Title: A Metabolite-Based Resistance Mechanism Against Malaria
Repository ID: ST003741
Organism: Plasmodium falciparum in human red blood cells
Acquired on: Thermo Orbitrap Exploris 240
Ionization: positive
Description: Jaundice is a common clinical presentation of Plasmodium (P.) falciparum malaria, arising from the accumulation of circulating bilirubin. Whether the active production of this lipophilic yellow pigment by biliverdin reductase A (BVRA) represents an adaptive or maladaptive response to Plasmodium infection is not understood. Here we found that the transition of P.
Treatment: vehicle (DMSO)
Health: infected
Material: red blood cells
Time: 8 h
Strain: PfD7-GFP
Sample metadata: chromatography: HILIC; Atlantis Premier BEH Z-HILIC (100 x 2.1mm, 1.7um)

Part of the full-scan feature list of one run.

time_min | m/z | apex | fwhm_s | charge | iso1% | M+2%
15.88 | 98.9679 | 2.0e5 | 16 | - | - | -
15.88 | 797.7890 | 2.0e5 | 42 | - | - | -
15.88 | 756.6508 | 1.8e5 | 8 | - | - | -
15.89 | 796.2109 | 5.9e5 | 4 | - | - | -
15.89 | 843.8330 | 5.7e5 | 8 | 1 | 33 | -
15.89 | 843.9425 | 5.3e5 | 8 | - | - | -
15.89 | 840.2211 | 4.2e5 | 9 | - | - | -
15.89 | 794.7361 | 4.1e5 | 17 | - | - | -
15.89 | 844.6625 | 4.0e5 | 6 | - | - | -
15.89 | 850.3917 | 3.9e5 | 37 | - | - | -
15.89 | 846.9963 | 3.2e5 | 31 | - | - | -
15.89 | 172.1329 | 3.1e5 | 189 | - | - | -
15.89 | 837.3838 | 3.1e5 | 6 | - | - | -
15.89 | 802.2066 | 3.1e5 | 6 | - | - | -
15.89 | 798.9985 | 2.8e5 | 18 | - | - | -
15.89 | 850.1688 | 2.8e5 | 19 | - | - | -
15.89 | 93.4821 | 2.8e5 | 72 | - | - | -
15.89 | 93.4698 | 2.4e5 | 70 | - | - | -
15.89 | 840.7772 | 2.3e5 | 4 | - | - | -
15.89 | 88.5679 | 2.0e5 | 59 | - | - | -
15.89 | 885.4072 | 1.5e5 | 11 | - | - | -
15.91 | 837.9971 | 3.8e5 | 21 | - | - | -
15.91 | 858.1136 | 3.3e5 | 16 | - | - | -
15.91 | 889.5863 | 3.1e5 | 25 | - | - | -
15.91 | 93.4944 | 2.4e5 | 60 | - | - | -
15.91 | 794.9455 | 2.4e5 | 11 | - | - | -
15.91 | 805.4765 | 2.0e5 | 18 | - | - | -
15.91 | 88.5621 | 1.9e5 | 77 | - | - | -
15.91 | 887.5844 | 1.8e5 | 9 | - | - | -
15.91 | 893.5853 | 1.8e5 | 30 | - | - | -
15.91 | 890.2940 | 1.7e5 | 6 | - | - | -
15.91 | 837.5526 | 1.6e5 | 9 | - | - | -
15.91 | 792.3147 | 1.6e5 | 9 | - | - | -
15.92 | 796.4211 | 5.6e5 | 12 | - | - | -
15.92 | 842.6662 | 5.3e5 | 10 | - | - | -
15.92 | 756.5501 | 5.0e5 | 6 | - | - | -
15.92 | 890.3513 | 4.5e5 | 18 | - | - | -
15.92 | 857.3678 | 3.9e5 | 14 | - | - | -
15.92 | 797.7362 | 3.6e5 | 10 | - | - | -
15.92 | 798.2102 | 3.4e5 | 27 | - | - | -
15.92 | 796.5797 | 3.4e5 | 19 | - | - | -
15.92 | 837.7747 | 2.9e5 | 8 | 2 | 120 | -
15.92 | 794.5775 | 2.6e5 | 13 | - | - | -
15.92 | 887.6450 | 2.4e5 | 5 | - | - | -
15.92 | 893.6452 | 2.3e5 | 17 | - | - | -
15.92 | 798.6836 | 2.2e5 | 10 | - | - | -
15.92 | 889.4073 | 2.0e5 | 7 | - | - | -
15.92 | 723.2391 | 1.9e5 | 7 | - | - | -
15.92 | 88.5562 | 1.8e5 | 58 | - | - | -
15.92 | 843.0546 | 1.7e5 | 6 | - | - | -
15.94 | 800.1020 | 4.8e5 | 5 | - | - | -
15.94 | 857.4681 | 3.6e5 | 41 | - | - | -
15.94 | 839.5538 | 2.8e5 | 25 | - | - | -
15.94 | 779.6997 | 2.8e5 | 14 | - | - | -
15.94 | 758.1499 | 2.7e5 | 8 | - | - | -
15.94 | 889.4676 | 2.5e5 | 28 | - | - | -
15.94 | 798.6300 | 2.5e5 | 15 | - | - | -
15.94 | 758.9008 | 1.8e5 | 10 | - | - | -
15.94 | 888.7618 | 1.8e5 | 6 | - | - | -
15.95 | 800.3655 | 3.0e5 | 12 | - | - | -
15.95 | 850.5032 | 2.6e5 | 25 | - | - | -
15.95 | 885.6314 | 1.9e5 | 9 | - | - | -
15.95 | 886.4664 | 1.7e5 | 6 | - | - | -
15.95 | 136.0615 | 1.2e5 | 44 | - | - | -
15.97 | 843.4985 | 5.5e5 | 17 | 2 | 75 | -
15.97 | 840.6659 | 5.4e5 | 6 | - | - | -
15.97 | 796.3684 | 4.6e5 | 8 | - | - | -
15.97 | 794.6299 | 3.8e5 | 28 | - | - | -
15.97 | 759.2506 | 3.4e5 | 17 | - | - | -
15.97 | 894.2300 | 3.4e5 | 23 | - | - | -
15.97 | 840.1089 | 3.2e5 | 23 | - | - | -
15.97 | 837.8303 | 3.2e5 | 7 | - | - | -
15.97 | 896.3469 | 2.8e5 | 15 | - | - | -
15.97 | 842.7764 | 2.7e5 | 13 | 2 | 92 | -
15.97 | 891.3525 | 2.6e5 | 26 | - | - | -
15.97 | 888.9385 | 2.4e5 | 6 | - | - | -
15.97 | 896.4680 | 2.2e5 | 10 | - | - | -
15.97 | 896.9978 | 1.9e5 | 10 | - | - | -
15.97 | 793.1022 | 1.9e5 | 9 | - | - | -
15.97 | 795.1545 | 1.8e5 | 18 | - | - | -
15.97 | 760.4493 | 1.2e5 | 9 | - | - | -
15.98 | 888.1140 | 3.8e5 | 9 | - | - | -
15.98 | 893.7599 | 3.2e5 | 16 | - | - | -
15.98 | 845.7705 | 2.5e5 | 5 | - | - | -
15.98 | 858.5045 | 2.4e5 | 17 | - | - | -
15.98 | 798.5778 | 2.0e5 | 5 | - | - | -
16.00 | 844.4952 | 4.4e5 | 5 | - | - | -
16.00 | 796.6841 | 3.0e5 | 15 | - | - | -
16.00 | 896.4084 | 2.8e5 | 7 | - | - | -
16.00 | 760.1480 | 2.7e5 | 13 | - | - | -
16.00 | 887.2315 | 2.2e5 | 36 | - | - | -
16.00 | 888.6436 | 1.6e5 | 8 | - | - | -
16.01 | 844.5509 | 4.4e5 | 7 | - | - | -
16.01 | 759.6015 | 4.1e5 | 21 | - | - | -
16.01 | 841.9988 | 3.9e5 | 19 | - | - | -
16.01 | 799.6834 | 3.2e5 | 9 | - | - | -
16.01 | 779.8819 | 1.9e5 | 6 | - | - | -
16.01 | 793.8390 | 1.8e5 | 6 | - | - | -
16.01 | 892.3511 | 1.7e5 | 14 | - | - | -
16.01 | 151.0961 | 1.0e5 | 10 | - | - | -
16.03 | 844.7179 | 3.2e5 | 13 | - | - | -
16.03 | 813.2674 | 2.6e5 | 7 | - | - | -
16.03 | 837.2738 | 2.4e5 | 20 | - | - | -
16.03 | 887.8794 | 2.2e5 | 16 | - | - | -
16.03 | 896.8190 | 2.1e5 | 11 | - | - | -
16.03 | 886.6441 | 1.7e5 | 17 | - | - | -
16.03 | 755.1492 | 1.6e5 | 8 | - | - | -
16.04 | 893.9950 | 4.4e5 | 22 | - | - | -
16.04 | 796.0514 | 3.9e5 | 5 | - | - | -
16.04 | 891.9989 | 3.6e5 | 15 | - | - | -
16.04 | 839.6097 | 3.3e5 | 20 | - | - | -
16.04 | 805.4239 | 1.8e5 | 6 | - | - | -
16.04 | 793.7349 | 1.6e5 | 7 | - | - | -
16.04 | 794.4723 | 1.5e5 | 11 | - | - | -
16.04 | 199.1801 | 1.3e5 | 47 | - | - | -
16.06 | 843.3860 | 3.6e5 | 9 | - | - | -
16.06 | 758.5499 | 3.0e5 | 9 | - | - | -
16.06 | 894.4083 | 2.0e5 | 6 | - | - | -
16.06 | 798.7892 | 2.0e5 | 24 | - | - | -
16.06 | 757.7506 | 2.0e5 | 20 | - | - | -
16.06 | 838.3876 | 1.7e5 | 7 | - | - | -
16.06 | 893.5849 | 1.5e5 | 7 | - | - | -
16.06 | 894.5230 | 1.2e5 | 9 | - | - | -
16.07 | 759.4012 | 5.8e5 | 8 | - | - | -
16.07 | 838.2194 | 3.9e5 | 27 | - | - | -
16.07 | 795.4732 | 2.6e5 | 23 | - | - | -
16.07 | 795.5776 | 2.5e5 | 9 | - | - | -
16.07 | 100.1118 | 1.2e5 | 15 | - | - | -
16.09 | 759.5014 | 5.3e5 | 11 | - | - | -
16.09 | 839.1102 | 3.5e5 | 6 | - | - | -
16.09 | 838.1088 | 3.3e5 | 44 | - | - | -
16.09 | 758.3016 | 2.1e5 | 7 | - | - | -
16.09 | 721.5256 | 1.9e5 | 9 | - | - | -
16.09 | 837.6668 | 1.2e5 | 15 | - | - | -
16.11 | 721.0962 | 3.6e5 | 36 | - | - | -
16.11 | 893.0573 | 3.1e5 | 6 | - | - | -
16.11 | 723.4301 | 2.7e5 | 28 | - | - | -
16.11 | 842.9430 | 2.3e5 | 16 | - | - | -
16.11 | 795.0527 | 1.9e5 | 12 | - | - | -
16.11 | 886.4644 | 1.9e5 | 8 | - | - | -
16.11 | 795.1033 | 1.7e5 | 6 | - | - | -
16.11 | 794.2610 | 1.6e5 | 14 | - | - | -
16.11 | 886.5860 | 1.6e5 | 7 | - | - | -
16.12 | 757.6018 | 4.9e5 | 6 | 1 | 28 | -
16.12 | 838.7754 | 4.9e5 | 7 | - | - | -
16.12 | 794.8420 | 4.6e5 | 4 | - | - | -
16.12 | 844.1073 | 4.1e5 | 6 | - | - | -
16.12 | 893.8174 | 2.8e5 | 37 | - | - | -
16.12 | 721.0486 | 2.7e5 | 19 | - | - | -
16.12 | 888.7634 | 2.4e5 | 9 | - | - | -
16.12 | 794.1564 | 2.3e5 | 7 | - | - | -
16.12 | 837.0517 | 2.3e5 | 7 | - | - | -
16.12 | 795.9464 | 2.2e5 | 23 | - | - | -
16.12 | 755.0488 | 1.9e5 | 7 | - | - | -
16.12 | 755.2497 | 1.8e5 | 17 | - | - | -
16.12 | 378.0571 | 1.7e5 | 7 | - | - | -
16.14 | 893.9356 | 4.3e5 | 11 | - | - | -
16.14 | 840.6656 | 3.7e5 | 10 | - | - | -
16.14 | 843.3309 | 3.6e5 | 36 | - | - | -
16.14 | 894.2304 | 3.4e5 | 43 | - | - | -
16.14 | 887.1720 | 3.0e5 | 52 | - | - | -
16.14 | 890.2930 | 2.6e5 | 38 | - | - | -
16.14 | 759.0992 | 2.5e5 | 8 | - | - | -
16.14 | 813.0565 | 2.4e5 | 10 | - | - | -
16.14 | 756.5995 | 2.4e5 | 10 | - | - | -
16.14 | 759.7013 | 1.9e5 | 17 | - | - | -
16.14 | 812.9523 | 1.9e5 | 6 | - | - | -
16.14 | 805.3685 | 1.7e5 | 7 | - | - | -
16.15 | 838.8312 | 5.6e5 | 11 | 1 | 42 | -
16.15 | 889.9984 | 4.9e5 | 26 | - | - | -
16.15 | 800.0499 | 3.6e5 | 41 | - | - | -
16.15 | 837.8864 | 3.4e5 | 8 | - | - | -
16.15 | 793.9980 | 3.0e5 | 21 | - | - | -
16.15 | 896.2890 | 2.7e5 | 7 | - | - | -
16.15 | 839.7207 | 2.5e5 | 7 | - | - | -
16.15 | 756.3497 | 2.3e5 | 7 | - | - | -
16.15 | 802.2068 | 2.3e5 | 15 | - | - | -
16.15 | 894.6408 | 1.5e5 | 10 | - | - | -
16.15 | 793.3629 | 1.2e5 | 9 | - | - | -
16.17 | 756.4495 | 3.7e5 | 9 | - | - | -
16.17 | 797.6839 | 3.0e5 | 9 | - | - | -
16.17 | 888.4095 | 2.8e5 | 21 | - | - | -
16.17 | 813.2145 | 2.6e5 | 23 | - | - | -
16.17 | 756.4993 | 2.4e5 | 5 | - | - | -
16.17 | 798.7372 | 2.1e5 | 9 | - | - | -
16.17 | 886.3493 | 1.4e5 | 15 | - | - | -
16.17 | 139.1226 | 9.7e4 | 18 | - | - | -
16.18 | 889.8213 | 5.0e5 | 21 | - | - | -
16.18 | 799.0522 | 4.0e5 | 19 | - | - | -
16.18 | 795.4193 | 2.9e5 | 16 | - | - | -
16.18 | 758.1503 | 2.5e5 | 6 | - | - | -
16.18 | 758.4002 | 1.9e5 | 7 | - | - | -
16.18 | 765.4532 | 1.6e5 | 9 | - | - | -
16.20 | 850.2809 | 4.4e5 | 17 | - | - | -
16.20 | 802.3124 | 4.3e5 | 16 | - | - | -
16.20 | 723.3349 | 3.8e5 | 27 | - | - | -
16.20 | 858.4483 | 3.1e5 | 18 | - | - | -
16.20 | 805.7931 | 2.9e5 | 15 | - | - | -
16.20 | 758.7502 | 2.7e5 | 16 | - | - | -
16.20 | 887.5851 | 2.1e5 | 11 | - | - | -
16.20 | 801.4715 | 2.1e5 | 7 | - | - | -
16.20 | 857.7681 | 1.7e5 | 19 | - | - | -
16.21 | 779.4261 | 2.7e5 | 23 | - | - | -
16.21 | 797.7900 | 2.7e5 | 7 | - | - | -
16.21 | 838.4408 | 2.1e5 | 10 | - | - | -
16.21 | 885.5220 | 1.5e5 | 10 | - | - | -
16.21 | 845.3852 | 1.3e5 | 6 | - | - | -
16.21 | 795.8928 | 1.2e5 | 8 | - | - | -
16.23 | 759.3510 | 5.1e5 | 48 | - | - | -
16.23 | 813.1627 | 3.5e5 | 12 | - | - | -
16.23 | 794.4192 | 1.8e5 | 18 | - | - | -
16.23 | 849.2737 | 1.5e5 | 4 | - | - | -
16.23 | 888.5274 | 1.4e5 | 4 | - | - | -
16.23 | 300.2011 | 1.0e5 | 8 | - | - | -
16.25 | 838.3866 | 2.7e5 | 13 | - | - | -
16.25 | 795.5280 | 2.5e5 | 8 | - | - | -
16.25 | 798.6316 | 2.4e5 | 21 | - | - | -
16.25 | 758.2496 | 2.3e5 | 18 | - | - | -
16.25 | 889.5269 | 2.3e5 | 48 | - | - | -
16.25 | 885.4657 | 1.7e5 | 12 | - | - | -
16.26 | 721.3826 | 4.3e5 | 11 | - | - | -
16.26 | 888.2915 | 3.1e5 | 29 | - | - | -
16.26 | 837.2203 | 2.8e5 | 14 | - | - | -
16.26 | 894.1721 | 2.7e5 | 49 | - | - | -
16.26 | 758.1003 | 2.1e5 | 8 | - | - | -
16.26 | 756.8997 | 1.6e5 | 6 | - | - | -
16.26 | 887.6442 | 1.4e5 | 12 | - | - | -
16.28 | 759.3011 | 4.9e5 | 6 | - | - | -
16.28 | 794.8933 | 3.8e5 | 26 | - | - | -
16.28 | 846.8847 | 3.7e5 | 18 | - | - | -
16.28 | 802.3646 | 2.4e5 | 17 | - | - | -
16.28 | 836.6632 | 1.7e5 | 7 | - | - | -
16.28 | 805.8448 | 1.7e5 | 8 | - | - | -
16.28 | 793.2613 | 1.6e5 | 10 | - | - | -
16.28 | 805.4211 | 1.5e5 | 13 | - | - | -
16.28 | 760.0472 | 1.5e5 | 6 | - | - | -
16.28 | 98.9744 | 1.4e5 | 18 | - | - | -
16.28 | 894.5239 | 1.3e5 | 6 | - | - | -
16.29 | 805.7404 | 2.7e5 | 11 | - | - | -
16.29 | 802.5235 | 2.3e5 | 20 | - | - | -
16.29 | 758.5003 | 2.1e5 | 14 | - | - | -
16.29 | 762.3467 | 1.9e5 | 13 | - | - | -
16.29 | 803.8407 | 1.4e5 | 7 | - | - | -
16.29 | 93.4574 | 1.1e5 | 17 | - | - | -
16.31 | 888.9379 | 2.5e5 | 23 | - | - | -
16.31 | 793.9451 | 2.2e5 | 5 | - | - | -
16.31 | 885.6867 | 2.1e5 | 12 | - | - | -
16.31 | 795.1575 | 2.0e5 | 11 | - | - | -
16.31 | 896.2909 | 1.9e5 | 4 | - | - | -
16.31 | 793.2071 | 1.7e5 | 7 | - | - | -
16.31 | 893.6417 | 1.6e5 | 19 | - | - | -
16.32 | 844.2731 | 4.3e5 | 10 | - | - | -
16.32 | 796.7372 | 3.7e5 | 10 | - | - | -
16.32 | 799.7354 | 2.9e5 | 19 | - | - | -
16.32 | 688.4561 | 2.0e5 | 6 | - | - | -
16.32 | 844.9964 | 1.5e5 | 7 | - | - | -
16.34 | 840.5547 | 5.8e5 | 20 | - | - | -
16.34 | 840.1095 | 3.9e5 | 9 | - | - | -
16.34 | 803.4701 | 2.2e5 | 7 | - | - | -
16.34 | 845.2224 | 1.3e5 | 6 | - | - | -
16.34 | 755.2003 | 1.2e5 | 5 | - | - | -
16.35 | 799.9437 | 3.2e5 | 43 | - | - | -
16.35 | 896.5838 | 2.9e5 | 10 | - | - | -
16.35 | 839.2757 | 2.3e5 | 8 | - | - | -
16.35 | 840.8325 | 2.3e5 | 30 | - | - | -
16.35 | 889.4685 | 2.3e5 | 6 | - | - | -
16.35 | 896.9928 | 2.1e5 | 8 | - | - | -
16.35 | 721.0485 | 1.9e5 | 5 | - | - | -
16.35 | 759.1496 | 1.9e5 | 9 | - | - | -
16.35 | 756.4498 | 1.7e5 | 15 | 2 | 102 | -
16.35 | 886.3482 | 1.6e5 | 10 | - | - | -
16.35 | 885.6387 | 1.4e5 | 7 | - | - | -
16.35 | 848.3276 | 1.3e5 | 6 | - | - | -
16.35 | 794.2603 | 1.1e5 | 6 | - | - | -
16.37 | 797.6316 | 3.6e5 | 11 | - | - | -
16.37 | 896.7015 | 2.9e5 | 16 | - | - | -
16.37 | 802.0473 | 2.8e5 | 9 | - | - | -
16.37 | 837.2188 | 2.0e5 | 10 | - | - | -
16.37 | 838.4420 | 2.0e5 | 20 | - | - | -
16.37 | 793.1553 | 1.6e5 | 16 | - | - | -
16.37 | 889.1760 | 1.5e5 | 7 | - | - | -
16.37 | 845.1085 | 1.5e5 | 9 | - | - | -
16.38 | 759.6508 | 2.9e5 | 9 | - | - | -
16.38 | 839.4991 | 2.4e5 | 13 | - | - | -
16.38 | 802.6307 | 1.8e5 | 18 | - | - | -
16.38 | 813.3208 | 1.5e5 | 6 | - | - | -
16.38 | 849.1612 | 1.0e5 | 8 | - | - | -
16.40 | 841.8338 | 5.1e5 | 16 | - | - | -
16.40 | 893.8768 | 3.2e5 | 22 | - | - | -
16.40 | 894.2899 | 2.6e5 | 12 | - | - | -
16.40 | 896.7600 | 2.5e5 | 22 | - | - | -
16.40 | 887.0550 | 2.2e5 | 12 | - | - | -
16.40 | 794.1555 | 2.0e5 | 20 | - | - | -
16.40 | 850.0577 | 1.2e5 | 6 | - | - | -
16.41 | 841.9996 | 3.6e5 | 27 | - | - | -
16.41 | 840.7776 | 3.0e5 | 34 | - | - | -
16.41 | 837.7760 | 2.8e5 | 4 | 2 | 109 | -
16.41 | 796.6830 | 2.2e5 | 6 | - | - | -
16.41 | 896.3475 | 2.0e5 | 11 | - | - | -
16.41 | 845.6623 | 1.9e5 | 14 | - | - | -
16.41 | 888.8212 | 1.8e5 | 5 | - | - | -
16.41 | 803.3653 | 1.7e5 | 11 | - | - | -
16.41 | 887.5245 | 1.6e5 | 11 | - | - | -
16.43 | 844.3284 | 3.9e5 | 6 | - | - | -
16.43 | 844.1635 | 3.4e5 | 13 | - | - | -
16.43 | 723.3349 | 2.9e5 | 21 | - | - | -
16.43 | 887.4659 | 1.8e5 | 8 | - | - | -
16.43 | 847.9404 | 1.3e5 | 11 | - | - | -
16.43 | 887.7033 | 1.3e5 | 8 | - | - | -
16.44 | 795.9987 | 3.0e5 | 38 | - | - | -
16.44 | 837.9417 | 2.7e5 | 20 | 3 | 112 | -
16.44 | 758.6002 | 2.3e5 | 11 | - | - | -
16.44 | 757.7015 | 2.3e5 | 14 | 2 | 145 | -
16.44 | 858.5046 | 1.6e5 | 18 | - | - | -
16.44 | 839.4419 | 1.5e5 | 10 | - | - | -
16.46 | 843.4428 | 4.9e5 | 13 | - | - | -
16.46 | 844.5515 | 3.5e5 | 25 | - | - | -
16.46 | 723.3827 | 2.8e5 | 11 | - | - | -
16.46 | 896.8181 | 1.8e5 | 30 | - | - | -
16.46 | 794.4725 | 1.8e5 | 9 | - | - | -
16.46 | 813.2677 | 1.7e5 | 23 | - | - | -
16.46 | 887.1139 | 1.6e5 | 11 | - | - | -
16.46 | 889.4689 | 1.6e5 | 6 | - | - | -
16.48 | 756.6000 | 3.8e5 | 6 | - | - | -
16.48 | 837.1080 | 2.4e5 | 15 | - | - | -
16.48 | 858.1150 | 2.3e5 | 19 | - | - | -
16.48 | 846.6060 | 2.2e5 | 19 | - | - | -
16.48 | 801.4689 | 1.8e5 | 13 | - | - | -
16.48 | 756.7005 | 1.7e5 | 14 | - | - | -
16.48 | 847.4383 | 1.3e5 | 11 | - | - | -
16.49 | 757.0009 | 4.4e5 | 18 | - | - | -
16.49 | 756.5503 | 3.6e5 | 3 | - | - | -
16.49 | 858.3927 | 3.6e5 | 8 | - | - | -
16.49 | 794.9460 | 3.4e5 | 10 | 1 | 53 | -
16.49 | 889.0564 | 2.1e5 | 15 | - | - | -
16.49 | 894.4659 | 2.0e5 | 10 | - | - | -
16.49 | 844.8306 | 1.8e5 | 9 | - | - | -
16.49 | 892.8192 | 1.8e5 | 12 | - | - | -
16.49 | 805.3677 | 1.2e5 | 8 | - | - | -
16.51 | 796.1052 | 5.0e5 | 10 | - | - | -
16.51 | 721.1919 | 4.2e5 | 11 | - | - | -
16.51 | 802.2609 | 3.7e5 | 7 | - | - | -
16.51 | 839.1648 | 3.4e5 | 31 | 2 | 89 | -
16.51 | 800.1555 | 3.3e5 | 29 | - | - | -
16.51 | 843.1100 | 3.0e5 | 6 | - | - | -
16.51 | 794.0504 | 2.8e5 | 10 | - | - | -
16.51 | 813.1094 | 2.8e5 | 16 | - | - | -
16.51 | 843.2186 | 2.6e5 | 7 | - | - | -
16.51 | 888.7022 | 2.1e5 | 27 | - | - | -
16.51 | 802.4706 | 2.1e5 | 8 | - | - | -
16.51 | 837.6640 | 2.0e5 | 7 | - | - | -
16.51 | 838.3298 | 2.0e5 | 21 | - | - | -
16.51 | 837.4974 | 1.9e5 | 6 | - | - | -
16.51 | 848.1058 | 1.8e5 | 13 | - | - | -
16.51 | 847.2197 | 1.6e5 | 9 | - | - | -
16.51 | 760.2480 | 1.5e5 | 10 | - | - | -
16.51 | 802.7855 | 1.3e5 | 6 | - | - | -
16.51 | 845.1637 | 1.2e5 | 15 | - | - | -
16.52 | 797.8411 | 4.4e5 | 23 | - | - | -
16.52 | 887.2883 | 3.2e5 | 4 | - | - | -
16.52 | 799.8388 | 3.0e5 | 16 | - | - | -
16.52 | 795.5781 | 2.8e5 | 17 | - | - | -
16.52 | 798.9453 | 2.5e5 | 30 | - | - | -
16.52 | 758.1519 | 2.0e5 | 6 | - | - | -
16.52 | 794.4200 | 1.7e5 | 6 | 1 | 81 | -
16.52 | 721.0482 | 1.7e5 | 8 | - | - | -
16.52 | 98.9810 | 1.2e5 | 20 | - | - | -
16.54 | 797.5277 | 5.8e5 | 29 | - | - | -
16.54 | 794.7352 | 3.8e5 | 17 | - | - | -
16.54 | 846.7182 | 3.4e5 | 20 | - | - | -
16.54 | 892.8792 | 3.2e5 | 20 | - | - | -
16.54 | 857.1675 | 2.6e5 | 20 | - | - | -
16.54 | 721.5259 | 2.6e5 | 10 | - | - | -
16.54 | 837.0528 | 2.3e5 | 7 | - | - | -
16.54 | 840.0538 | 2.2e5 | 23 | - | - | -
16.54 | 793.8923 | 2.1e5 | 11 | - | - | -
16.54 | 802.1018 | 1.9e5 | 5 | - | - | -
16.54 | 845.7163 | 1.8e5 | 20 | - | - | -
16.54 | 794.3658 | 1.7e5 | 6 | - | - | -
16.54 | 131.1176 | 1.3e5 | 42 | - | - | -
16.54 | 892.7047 | 1.1e5 | 6 | - | - | -
16.55 | 838.8877 | 4.1e5 | 9 | 2 | 58 | -
16.55 | 839.2749 | 2.9e5 | 10 | - | - | -
16.55 | 756.3005 | 2.3e5 | 5 | - | - | -
16.55 | 839.6079 | 2.1e5 | 11 | - | - | -
16.55 | 847.9957 | 1.5e5 | 9 | - | - | -
16.55 | 100.1118 | 1.1e5 | 15 | - | - | -
16.57 | 837.9971 | 3.4e5 | 36 | - | - | -
16.57 | 892.9376 | 3.2e5 | 30 | - | - | -
16.57 | 756.4007 | 2.9e5 | 8 | - | - | -
16.57 | 756.5010 | 2.7e5 | 17 | - | - | -
16.57 | 891.4691 | 2.7e5 | 25 | - | - | -
16.57 | 795.0512 | 2.4e5 | 12 | - | - | -
16.57 | 839.4421 | 2.3e5 | 5 | - | - | -
16.57 | 837.3290 | 2.2e5 | 20 | - | - | -
16.57 | 849.2162 | 1.5e5 | 6 | - | - | -
16.57 | 802.5758 | 1.4e5 | 9 | - | - | -
16.58 | 758.5502 | 3.5e5 | 20 | - | - | -
16.58 | 796.0518 | 2.9e5 | 17 | - | - | -
16.58 | 887.4084 | 2.6e5 | 34 | - | - | -
